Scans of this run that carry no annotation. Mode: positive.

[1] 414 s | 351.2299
351.2272	100
329.1651	23
184.0737	22
79.0204	13
233.0279	13
331.0676	12
291.1351	11
184.1020	10
230.1391	10
98.9868	10
264.2659	10
135.0822	10
121.0233	9
186.9914	9

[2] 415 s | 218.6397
207.1321	100
149.0134	73
131.0014	46
216.1389	28
196.9574	14
135.1144	13
164.0179	13
167.0204	12
180.9908	12
187.1166	12
217.1016	12
177.1494	11
217.1374	11
176.0861	10

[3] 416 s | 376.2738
376.2760	100
339.2176	23
112.0284	21
131.0010	10
244.1551	8
357.2340	7
121.0377	6
98.1064	5
145.8842	5
167.0214	5
223.0507	5
186.0402	5
322.2176	5
340.2095	5

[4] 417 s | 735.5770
379.2819	100
184.0729	76
380.2851	24
732.5519	21
376.2742	7
733.5558	6
185.0785	5
554.4302	5
735.5732	5
376.7796	4
381.2868	4
555.4336	3
244.1555	2
339.2205	2

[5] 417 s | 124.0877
124.0867	100
113.9603	4

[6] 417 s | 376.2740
376.2754	100
244.1555	14
339.2881	14
339.2198	13
121.0336	10
112.0262	8
348.0626	8
337.2119	7
265.2488	7
340.2235	6
374.1036	6
357.2321	6
330.0048	5
357.3184	5

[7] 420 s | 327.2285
327.2275	100
289.1676	10
119.0861	10
198.9160	9
308.2553	8
154.8838	8
93.0696	8
207.9017	8
190.9223	7
325.1386	7
325.2641	7
149.0220	7
195.1152	7
310.3075	7

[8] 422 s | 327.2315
327.2289	100
161.1349	10
325.1669	7
163.1200	7
167.1445	7
249.1820	7
255.0446	7
121.0870	6
157.0993	6
91.0471	6
324.9253	6
173.1369	5
183.1174	5
207.1384	5

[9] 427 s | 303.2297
303.2334	100
149.0139	6
190.1649	5
217.0630	4
301.2814	4

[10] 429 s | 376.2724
376.2756	100
335.1663	39
339.2216	30
265.2531	25
357.2406	23
321.2093	19
95.0880	12
135.1199	12
247.2351	10
340.2253	9
141.0009	8
357.3021	8
149.0064	8
319.2180	8

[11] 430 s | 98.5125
87.0042	100
96.0096	17
81.0466	11

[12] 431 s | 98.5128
96.0094	100
88.0052	26
86.0076	13

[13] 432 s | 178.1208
178.1219	100
164.9876	10
166.0915	9
100.9895	7
101.0031	7

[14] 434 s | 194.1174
194.1200	100
135.0453	41
123.0448	9
175.1444	6
137.0183	5

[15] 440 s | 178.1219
178.1207	100
118.0877	6
134.9565	6
119.0508	4

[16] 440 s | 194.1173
194.1159	100
135.0448	31
151.0957	8
152.9508	8
166.0311	8

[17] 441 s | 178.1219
178.1210	100
95.0890	12
149.8315	11
138.1012	10
119.0473	9
119.0858	8
113.0321	7
161.0489	7
101.0013	4

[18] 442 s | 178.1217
178.1249	100
119.0482	27
161.0666	11
91.0561	9
146.9610	5
151.9693	5

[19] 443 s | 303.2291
303.2270	100
203.1900	14
113.0589	9
207.1464	8
159.0200	8
181.1172	8
248.0721	8
207.0207	7
239.9685	7
260.9489	7
301.0642	7
301.1411	4
156.9414	4

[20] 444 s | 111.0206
87.0036	100
96.0119	79
98.0066	55
97.0120	44
88.0032	35
95.9921	25
86.9876	23
89.0045	21
99.0133	20
78.1105	19
77.9970	17
106.0172	16
106.9932	14
109.0167	14

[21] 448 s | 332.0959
332.0918	100
161.1334	20
288.1057	17
300.6991	17
253.0705	16
330.2063	15
253.1734	14
123.0904	13
85.1008	12
93.0717	12
135.1167	11
203.1619	11
223.1563	11
162.1378	10

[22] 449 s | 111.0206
96.0106	100
87.0048	98
97.0262	42
106.0157	38
99.0132	35
88.0235	27
92.0297	23
98.0196	23
97.0117	20
98.0061	20
105.0143	20
108.0188	17
99.9905	14

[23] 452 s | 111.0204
87.0049	100
96.0108	70
97.0092	52
88.0057	47
109.0155	27
98.0030	24
88.0233	23
106.0178	20
91.0065	19
106.0341	16
83.9953	15
94.9139	15
99.0132	15
100.0297	14

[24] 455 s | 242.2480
242.2479	100
192.0898	14
158.8955	13
158.9511	12
224.2436	12
179.1031	11
84.9592	10
98.0977	10
199.9924	10
215.0117	9
198.9743	8

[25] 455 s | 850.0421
808.0045	100
850.0522	53
184.0715	13
808.9857	13
790.9952	12
807.8975	12
809.0235	11
146.9782	10
733.5378	10
204.0967	9
207.9997	9
600.5706	9
790.5006	8
848.5366	8

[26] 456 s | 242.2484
180.9811	100
220.9700	81
206.0973	70
216.1288	70
185.9880	63
224.2343	58
164.9711	51
201.9783	47
179.0014	44
237.0616	44
199.9420	37
225.0698	30

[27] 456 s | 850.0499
807.9984	100
850.0524	67
808.9911	23
385.2739	20
813.2708	17
184.0712	17
675.9849	15
655.9761	14
846.5364	14
639.0954	13
546.3013	13
314.0156	12
523.9656	12
767.5816	12

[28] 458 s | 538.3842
538.3843	100
397.3616	60
398.3605	18
412.8076	16
478.3264	14
411.2798	13
366.3806	12
509.2659	12
503.1143	11
367.3812	10
359.1197	10
184.0727	10
216.0671	9
342.2166	9

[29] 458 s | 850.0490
808.0047	100
850.0392	37
184.0725	22
478.3363	13
563.9640	12
809.0214	11
544.1898	11
119.0871	10
629.1388	10
695.9910	10
265.2593	9
545.2676	9
756.5373	9
847.4581	9

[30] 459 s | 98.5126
87.0052	100
96.0114	99
77.9984	51
79.0188	45
88.0076	44

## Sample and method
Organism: Mus musculus
MS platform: maXis
Health: autism spectrum disorder model
Data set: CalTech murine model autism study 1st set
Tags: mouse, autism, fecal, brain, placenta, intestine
